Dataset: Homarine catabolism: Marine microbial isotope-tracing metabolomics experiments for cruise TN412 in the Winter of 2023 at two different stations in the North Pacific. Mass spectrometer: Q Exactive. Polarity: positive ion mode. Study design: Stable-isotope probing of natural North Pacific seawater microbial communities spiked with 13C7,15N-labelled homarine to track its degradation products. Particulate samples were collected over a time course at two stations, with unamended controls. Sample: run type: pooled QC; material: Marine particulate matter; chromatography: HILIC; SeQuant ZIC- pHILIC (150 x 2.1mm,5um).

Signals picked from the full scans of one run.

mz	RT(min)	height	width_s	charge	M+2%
261.121	2.30	1.2e5	9	-	-
455.241	2.30	1.0e5	5	-	-
450.285	2.30	8.2e4	5	-	-
281.123	2.30	8.0e4	4	-	-
165.114	2.30	7.6e4	20	-	-
358.208	2.30	6.9e4	4	-	-
82.066	2.30	6.7e4	27	-	-
210.113	2.30	6.6e4	5	-	-
225.134	2.30	6.1e4	6	-	-
155.070	2.30	5.9e4	5	-	-
326.181	2.30	5.4e4	7	-	-
186.113	2.30	5.3e4	9	-	-
426.197	2.30	5.2e4	4	-	-
206.139	2.32	3.8e5	6	-	-
252.144	2.32	2.3e5	4	-	-
257.100	2.32	2.2e5	4	-	-
173.081	2.32	2.1e5	3	-	-
174.113	2.32	1.6e5	7	-	-
142.086	2.32	1.4e5	6	-	-
192.123	2.32	1.2e5	6	-	-
402.213	2.32	1.2e5	5	1	-
228.123	2.32	5.5e4	11	-	-
141.051	2.33	1.3e5	26	-	-
298.097	2.33	6.7e4	11	-	-
193.095	2.33	5.7e4	27	-	-
97.992	2.35	8.2e4	27	-	-
96.056	2.35	6.4e4	20	-	-
249.133	2.36	3.0e5	8	1	-
289.126	2.36	1.6e5	7	-	-
225.208	2.36	1.5e5	48	-	-
112.062	2.36	1.5e5	15	-	-
312.202	2.36	1.5e5	9	1	-
60.065	2.36	5.4e4	56	-	-
99.045	2.38	1.3e5	9	-	-
358.880	2.38	5.1e4	6	-	-
125.071	2.39	2.3e5	16	-	-
124.041	2.39	1.1e5	16	-	-
228.069	2.39	9.5e4	33	-	-
82.014	2.39	7.8e4	27	-	-
212.074	2.39	7.7e4	29	-	-
89.108	2.39	5.0e4	18	-	-
139.018	2.42	9.8e4	34	-	-
166.065	2.44	5.3e4	26	-	-
259.148	2.45	7.9e4	17	-	-
210.059	2.45	5.6e4	35	-	-
179.093	2.45	5.4e4	7	-	-
111.056	2.47	8.8e4	9	-	-
136.062	2.47	5.5e4	48	-	-
125.038	2.49	1.3e5	38	-	-
112.051	2.49	6.1e4	10	-	-
149.082	2.50	5.5e4	33	-	-
114.092	2.52	4.3e5	16	-	-
235.081	2.55	5.2e4	164	-	-
79.022	2.58	9.5e4	8	-	-
112.051	2.59	6.1e4	8	-	-
112.087	2.62	3.7e5	26	-	-
101.071	2.62	3.6e5	16	-	-
103.087	2.62	2.8e5	12	-	-
99.056	2.62	2.3e5	70	-	-
102.067	2.62	1.5e5	11	-	-
89.072	2.62	1.4e5	17	-	-
119.082	2.62	1.3e5	4	-	-
128.082	2.62	1.1e5	10	-	-
137.082	2.62	9.8e4	19	-	-
139.098	2.62	8.8e4	8	-	-
115.087	2.62	7.5e4	10	-	-
155.093	2.62	6.4e4	5	-	-
164.093	2.62	6.1e4	14	-	-
71.061	2.62	5.7e4	9	-	-
144.077	2.62	5.5e4	17	-	-
64.017	2.64	3.3e5	152	-	-
114.092	2.67	4.2e5	11	-	-
117.066	2.67	8.9e4	17	-	-
94.546	2.68	5.7e4	16	-	-
114.128	2.70	5.2e4	20	-	-
93.022	2.71	9.0e4	39	-	-
99.075	2.71	6.1e4	6	-	-
112.051	2.74	6.0e4	11	-	-
112.421	2.76	5.3e4	6	-	-
260.113	2.79	5.6e4	39	-	-
97.040	2.84	1.1e5	7	-	-
112.421	2.84	5.2e4	10	-	-
144.982	2.91	1.7e5	403	-	-
94.046	2.96	3.0e5	5	-	-
69.045	2.99	1.1e5	12	-	-
131.090	2.99	6.9e4	5	-	-
181.107	3.03	7.4e4	29	-	-
353.936	3.08	7.2e4	49	-	-
88.076	3.10	3.4e5	6	-	-
96.089	3.13	4.1e5	41	-	-
103.087	3.14	2.3e5	4	-	-
126.103	3.14	1.8e5	6	-	-
119.082	3.14	1.4e5	6	-	-
167.093	3.14	4.8e4	56	-	-
217.107	3.19	1.2e5	16	-	-
112.076	3.19	1.0e5	14	-	-
173.081	3.19	5.2e4	14	-	-
112.051	3.23	5.8e4	13	-	-
94.046	3.25	2.6e5	16	-	-
112.175	3.25	6.2e4	17	-	-
112.421	3.32	5.9e4	8	-	-
89.072	3.34	1.6e5	5	-	-
154.098	3.34	5.8e4	11	-	-
155.093	3.34	5.5e4	5	-	-
90.092	3.46	3.4e5	6	-	-
113.110	3.46	2.2e5	139	-	-
284.171	3.48	4.2e5	15	1	-
267.144	3.48	2.4e5	17	-	-
230.248	3.48	1.3e5	84	-	-
99.045	3.48	6.2e4	16	-	-
249.133	3.49	1.2e5	16	-	-
105.045	3.49	5.6e4	16	-	-
112.051	3.52	8.0e4	7	-	-
96.089	3.54	3.8e5	10	-	-
106.087	3.54	1.5e5	19	-	-
156.063	3.55	4.8e4	18	-	-
134.081	3.58	2.5e5	17	-	-
150.113	3.60	2.8e5	17	1	-
62.061	3.60	9.5e4	70	-	-
203.139	3.60	5.4e4	28	-	-
116.071	3.61	1.3e5	38	-	-
112.421	3.61	5.4e4	15	-	-
140.082	3.65	2.8e5	4	-	-
137.082	3.65	2.7e5	4	-	-
102.067	3.65	1.6e5	4	-	-
117.066	3.65	1.4e5	4	-	-
154.098	3.65	1.3e5	6	-	-
149.082	3.65	1.2e5	8	-	-
179.093	3.65	1.1e5	6	-	-
164.093	3.65	9.7e4	5	-	-
123.067	3.65	9.7e4	12	-	-
111.056	3.65	8.8e4	60	-	-
115.087	3.65	7.6e4	8	-	-
178.109	3.65	6.7e4	9	-	-
99.075	3.65	6.5e4	14	-	-
212.074	3.66	5.1e4	28	-	-
93.022	3.68	9.4e4	40	-	-
160.097	3.68	6.3e4	26	-	-
103.087	3.69	1.4e5	13	-	-
110.072	3.72	4.2e5	4	-	-
137.082	3.72	2.7e5	4	-	-
151.098	3.72	1.9e5	4	-	-
136.087	3.72	1.4e5	4	-	-
128.082	3.72	1.4e5	4	-	-
163.098	3.72	1.3e5	5	-	-
109.076	3.72	1.3e5	4	-	-
152.082	3.72	1.2e5	5	-	-
154.098	3.72	1.2e5	4	-	-
126.103	3.72	1.0e5	6	-	-
167.093	3.72	9.7e4	4	-	-
138.103	3.72	9.2e4	4	-	-
96.056	3.72	7.2e4	4	-	-
134.072	3.72	6.9e4	10	-	-
153.077	3.72	6.8e4	8	-	-
107.061	3.72	6.6e4	5	-	-
148.087	3.72	6.4e4	8	-	-
129.066	3.72	5.4e4	28	-	-
141.066	3.72	5.4e4	6	-	-
103.087	3.81	1.9e5	4	-	-
253.113	3.88	7.2e4	26	-	-
112.422	3.91	5.2e4	5	-	-
136.062	3.92	2.3e5	32	-	-
74.061	3.94	2.9e5	37	-	-
103.087	3.94	2.0e5	5	-	-
335.978	3.95	6.8e4	16	-	-
113.110	3.98	2.2e5	17	-	-
189.124	3.98	8.1e4	22	-	-
93.045	4.00	8.7e4	31	-	-
172.097	4.00	5.2e4	32	-	-
151.098	4.01	4.3e5	4	-	-
154.098	4.01	3.7e5	3	-	-
136.087	4.01	3.5e5	4	-	-
84.056	4.01	3.4e5	5	-	-
139.050	4.01	3.4e5	16	-	-
87.092	4.01	3.1e5	4	-	-
102.067	4.01	3.0e5	4	-	-
113.071	4.01	2.7e5	4	-	-
123.067	4.01	2.5e5	5	-	-
165.114	4.01	2.5e5	4	-	-
117.066	4.01	2.4e5	4	-	-
89.072	4.01	2.4e5	4	-	-
163.098	4.01	2.4e5	4	-	-
155.093	4.01	2.3e5	6	-	-
166.098	4.01	2.1e5	4	-	-
126.066	4.01	2.1e5	4	-	-
193.109	4.01	2.1e5	6	-	-
111.092	4.01	2.1e5	5	-	-
139.098	4.01	2.0e5	4	-	-
128.082	4.01	2.0e5	4	-	-
145.097	4.01	2.0e5	4	-	-
152.082	4.01	2.0e5	4	-	-
179.093	4.01	2.0e5	5	-	-
126.103	4.01	2.0e5	4	-	-
115.087	4.01	2.0e5	4	-	-
141.077	4.01	1.9e5	4	-	-
114.067	4.01	1.9e5	4	-	-
99.067	4.01	1.9e5	5	-	-
149.082	4.01	1.8e5	4	-	-
181.109	4.01	1.7e5	4	-	-
164.093	4.01	1.7e5	4	-	-
119.082	4.01	1.7e5	6	-	-
116.082	4.01	1.7e5	7	-	-
167.093	4.01	1.7e5	6	-	-
130.098	4.01	1.5e5	3	-	-
138.103	4.01	1.5e5	5	-	-
170.093	4.01	1.5e5	3	-	-
175.098	4.01	1.4e5	5	-	-
111.056	4.01	1.4e5	115	-	-
127.087	4.01	1.4e5	5	-	-
109.076	4.01	1.4e5	4	-	-
177.114	4.01	1.4e5	5	-	-
178.109	4.01	1.3e5	6	-	-
156.077	4.01	1.3e5	3	-	-
108.056	4.01	1.3e5	4	-	-
120.972	4.01	1.3e5	6	-	-
165.077	4.01	1.2e5	4	-	-
138.066	4.01	1.2e5	7	-	-
100.051	4.01	1.2e5	5	-	-
142.098	4.01	1.1e5	4	-	-
144.077	4.01	1.1e5	6	-	-
99.092	4.01	1.1e5	5	-	-
202.109	4.01	1.0e5	6	-	-
226.937	4.01	1.0e5	4	-	-
232.120	4.01	9.7e4	4	-	-
82.538	4.01	9.4e4	4	-	-
148.087	4.01	9.4e4	5	-	-
143.082	4.01	9.3e4	6	-	-
292.909	4.01	9.3e4	4	-	-
192.124	4.01	9.0e4	3	-	-
139.087	4.01	8.5e4	6	-	-
94.546	4.01	8.3e4	6	-	-
153.077	4.01	8.1e4	6	-	-
102.034	4.01	7.3e4	4	-	-
204.124	4.01	7.2e4	8	-	-
142.061	4.01	6.9e4	7	-	-
164.082	4.01	6.3e4	5	-	-
96.056	4.01	6.3e4	7	-	-
134.072	4.01	6.3e4	3	-	-
236.114	4.01	5.9e4	6	-	-
219.134	4.01	5.5e4	10	-	-
100.087	4.01	5.5e4	15	-	-
195.088	4.01	5.5e4	11	-	-
157.097	4.01	5.3e4	6	-	-
71.061	4.01	4.9e4	9	-	-
141.102	4.01	4.8e4	37	-	-
93.070	4.04	1.7e5	170	-	-
216.171	4.06	6.6e4	7	-	-
87.056	4.07	1.9e5	14	-	-
113.110	4.10	2.2e5	16	-	-
161.129	4.10	2.1e5	17	-	-
159.063	4.12	1.5e5	16	-	-
473.198	4.12	1.1e5	184	-	-
155.118	4.12	6.8e4	14	-	-
74.061	4.20	2.9e5	47	-	-
112.421	4.20	6.0e4	6	-	-
112.062	4.21	1.0e5	13	-	-
80.050	4.23	1.1e5	225	-	-
212.074	4.24	6.8e4	44	-	-
99.080	4.24	5.9e4	9	-	-
170.118	4.24	5.4e4	38	-	-
144.138	4.26	7.5e4	18	-	-
112.421	4.26	4.8e4	7	-	-
140.082	4.28	3.2e5	4	-	-
137.082	4.28	3.0e5	4	-	-
151.098	4.28	1.6e5	4	-	-
154.098	4.28	1.6e5	5	-	-
136.087	4.28	1.5e5	4	-	-
126.066	4.28	1.4e5	4	-	-
128.082	4.28	1.3e5	9	-	-
163.098	4.28	1.2e5	4	-	-
138.103	4.28	1.2e5	5	-	-
179.093	4.28	1.1e5	4	-	-
114.067	4.28	1.1e5	4	-	-
167.093	4.28	1.1e5	6	-	-
152.082	4.28	1.0e5	4	-	-
164.093	4.28	9.9e4	5	-	-
126.103	4.28	9.2e4	5	-	-
123.067	4.28	9.0e4	7	-	-
142.098	4.28	8.9e4	6	-	-
139.098	4.28	8.7e4	4	-	-
170.093	4.28	7.5e4	3	-	-
131.082	4.28	7.2e4	6	-	-
99.067	4.28	6.8e4	5	-	-
178.109	4.28	6.3e4	4	-	-
134.071	4.28	5.9e4	6	-	-
195.088	4.28	5.7e4	7	-	-
91.051	4.28	5.1e4	34	-	-
153.077	4.28	5.1e4	17	-	-
236.113	4.28	4.9e4	7	-	-
139.087	4.28	4.8e4	8	-	-
118.123	4.29	5.6e4	23	-	-
125.043	4.31	2.3e5	41	1	10
391.285	4.31	1.1e5	345	-	-
127.073	4.31	6.5e4	131	-	-
284.295	4.32	7.0e4	139	-	-
112.051	4.40	1.0e5	15	-	-
112.421	4.41	5.1e4	12	-	-
251.991	4.44	1.5e5	221	-	-
94.046	4.46	2.3e5	12	-	-
119.082	4.55	1.4e5	7	-	-
115.087	4.57	9.9e4	17	-	-
112.175	4.58	6.7e4	12	-	-
137.069	4.58	6.1e4	16	-	-
131.057	4.58	5.5e4	40	-	-
88.076	4.60	3.5e5	9	-	-
120.102	4.61	2.3e5	5	-	-
112.051	4.61	9.4e4	13	-	-
120.102	4.70	4.2e5	10	-	-
215.068	4.70	8.3e4	40	-	-
313.144	4.70	5.0e4	8	-	-
112.087	4.72	2.8e5	29	3	-
73.077	4.73	3.8e5	21	-	-
273.095	4.73	1.7e5	108	-	-
224.095	4.76	6.5e4	17	-	-
88.076	4.82	3.7e5	17	-	-
127.033	4.87	1.0e5	27	-	-
154.053	4.89	5.9e4	15	-	-
112.421	4.89	5.0e4	10	-	-
112.062	4.92	1.3e5	15	-	-
96.056	4.92	4.9e4	14	-	-
97.040	4.93	7.1e4	15	-	-
258.170	4.96	9.4e4	27	-	-
127.073	4.96	7.0e4	66	-	-
112.051	4.96	6.0e4	12	-	-
234.186	4.96	5.0e4	49	-	-
212.074	4.98	5.6e4	27	-	-
220.133	4.99	7.5e4	47	-	-
177.033	4.99	5.8e4	12	-	-
96.081	5.01	1.1e5	104	-	-
100.064	5.02	6.5e4	15	-	-
270.111	5.02	6.2e4	21	-	-
114.119	5.04	1.8e5	298	1	-
67.055	5.05	7.3e4	290	-	-
88.076	5.07	3.7e5	5	-	-
209.102	5.07	1.2e5	16	-	-
313.996	5.07	9.7e4	198	-	-
161.096	5.07	8.3e4	128	-	-
269.101	5.08	2.4e5	27	-	-
104.107	5.08	5.3e4	16	-	-
85.052	5.10	1.5e5	13	-	-
112.051	5.10	5.2e4	7	-	-
96.089	5.15	4.1e5	162	-	-
112.051	5.16	6.3e4	16	-	-
112.175	5.16	5.4e4	17	-	-
103.087	5.19	3.0e5	13	-	-
119.082	5.19	1.8e5	4	-	-
100.087	5.19	6.0e4	16	-	-
112.421	5.21	4.8e4	9	-	-
147.113	5.28	9.4e4	14	-	-
74.061	5.31	3.1e5	313	-	-
386.043	5.31	1.2e5	16	-	-
96.045	5.31	9.3e4	19	-	-
126.103	5.31	8.4e4	11	-	-
223.977	5.33	1.7e5	243	-	-
124.087	5.34	4.3e5	11	-	-
62.061	5.34	2.0e5	73	-	-
130.098	5.34	5.8e4	9	-	-
137.082	5.39	4.1e5	4	-	-
94.046	5.39	2.8e5	54	-	-
136.087	5.39	2.8e5	4	-	-
151.098	5.39	2.8e5	4	-	-
123.067	5.39	2.1e5	5	-	-
154.098	5.39	2.1e5	5	-	-
163.098	5.39	1.8e5	4	-	-
179.093	5.39	1.8e5	5	-	-
126.066	5.39	1.8e5	5	-	-
102.067	5.39	1.7e5	18	-	-
149.082	5.39	1.7e5	5	-	-
181.109	5.39	1.6e5	6	-	-
117.066	5.39	1.5e5	4	-	-
164.093	5.39	1.5e5	4	-	-
128.082	5.39	1.4e5	8	-	-
152.082	5.39	1.4e5	7	-	-
175.098	5.39	1.3e5	8	-	-
138.066	5.39	1.3e5	4	-	-
127.087	5.39	1.3e5	11	-	-
139.098	5.39	1.2e5	11	-	-
99.067	5.39	1.2e5	5	-	-
156.077	5.39	1.0e5	6	-	-
165.077	5.39	9.9e4	6	-	-
170.093	5.39	9.7e4	8	-	-
148.087	5.39	9.7e4	7	-	-
232.120	5.39	9.2e4	7	-	-
115.087	5.39	8.6e4	10	-	-
139.087	5.39	8.4e4	5	-	-
150.103	5.39	8.4e4	6	-	-
145.097	5.39	7.1e4	5	-	-
153.077	5.39	7.0e4	9	-	-
177.114	5.39	6.5e4	5	-	-
195.088	5.39	5.9e4	9	-	-
129.066	5.39	5.5e4	15	-	-
131.082	5.39	5.5e4	7	-	-
119.036	5.39	5.3e4	16	-	-
69.045	5.39	5.2e4	75	-	-
236.113	5.39	4.9e4	22	-	-
91.055	5.40	2.4e5	152	-	-
138.056	5.40	6.1e4	21	-	-
112.421	5.42	6.4e4	11	-	-
146.064	5.42	4.9e4	20	-	-
198.080	5.43	1.0e5	16	-	-
